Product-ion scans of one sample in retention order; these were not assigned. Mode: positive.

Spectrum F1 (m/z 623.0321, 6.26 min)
125.993:5 184.073:49 204.975:6 269.936:5 287.948:6 289.944:11 290.924:6 291.937:6 311.951:5 329.957:5 331.948:16 351.958:14 353.959:9 373.966:4 393.970:20 395.966:7 413.973:22 415.974:16 455.990:22 457.988:7 475.995:27 477.988:38 478.986:4 539.918:8 540.006:100 541.011:16 558.017:30 623.032:100

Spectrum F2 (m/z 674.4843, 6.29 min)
184.075:13 216.993:4 224.238:14 236.234:100 237.215:9 237.237:16 252.237:6 254.249:16 348.872:5 450.431:5 462.435:7 480.414:5 480.459:4

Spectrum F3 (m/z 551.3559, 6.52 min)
98.989:7 120.965:6 152.069:6 153.962:6 166.058:6 184.070:34 189.994:6 208.003:7 245.083:6 341.293:8 343.293:9 379.270:9 461.266:7 462.269:8 490.221:6 551.354:100

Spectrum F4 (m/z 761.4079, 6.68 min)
95.087:7 119.013:5 163.002:8 177.041:5 181.014:21 184.073:81 185.073:5 198.978:6 199.019:76 200.028:7 217.030:56 218.036:5 283.046:5 347.078:6 357.043:19 358.037:6 375.054:100 376.052:11 393.018:5 393.061:11 421.227:10 482.229:6 489.265:11 490.279:6 585.382:28 586.383:18 639.299:5 761.401:52

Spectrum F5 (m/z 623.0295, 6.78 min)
184.071:11 245.934:5 267.940:5 287.951:5 289.937:7 291.936:6 292.920:5 331.950:13 351.963:8 352.946:6 353.955:6 373.961:6 393.969:27 413.976:17 415.970:12 416.968:5 448.325:5 448.373:12 455.990:17 457.982:10 475.989:20 477.994:40 478.981:9 539.910:7 540.005:100 541.011:19 558.017:37 623.031:96

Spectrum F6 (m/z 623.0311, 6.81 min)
184.072:9 204.970:6 248.974:6 287.952:6 289.945:10 290.924:5 309.956:6 329.961:7 331.953:15 351.961:11 352.942:7 353.959:5 393.968:27 411.984:6 413.976:20 414.958:4 415.973:17 416.964:5 448.381:9 455.984:24 457.978:11 475.995:26 477.987:46 478.994:7 540.005:100 541.009:14 558.017:37 623.033:97

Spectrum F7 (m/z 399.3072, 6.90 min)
133.959:3 135.005:4 184.078:13 199.068:3 399.307:100

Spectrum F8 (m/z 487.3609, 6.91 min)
260.843:5 487.364:100

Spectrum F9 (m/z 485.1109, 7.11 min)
135.001:3 184.072:7 263.034:5 264.044:3 288.946:4 319.109:12 320.109:3 375.173:10 376.173:3 393.164:3 424.238:3 485.115:100

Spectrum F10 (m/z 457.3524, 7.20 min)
184.078:14 202.107:5 301.224:5 343.219:4 457.351:100

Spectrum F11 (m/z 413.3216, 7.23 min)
97.066:4 109.060:6 141.104:4 149.124:4 188.112:4 213.164:5 214.172:6 237.165:4 253.197:4 322.218:4 369.311:4 413.323:100

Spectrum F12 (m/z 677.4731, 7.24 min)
135.005:10 184.074:100 185.077:10 200.954:5 204.006:4 217.083:5 311.233:4 460.080:4 677.469:36

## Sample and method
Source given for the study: animalia
Mass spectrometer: maXis
Preparation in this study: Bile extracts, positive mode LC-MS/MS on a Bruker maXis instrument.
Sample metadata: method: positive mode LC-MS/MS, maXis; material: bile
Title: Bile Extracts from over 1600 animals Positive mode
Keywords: Bile Acids, Animals, Bile Salts
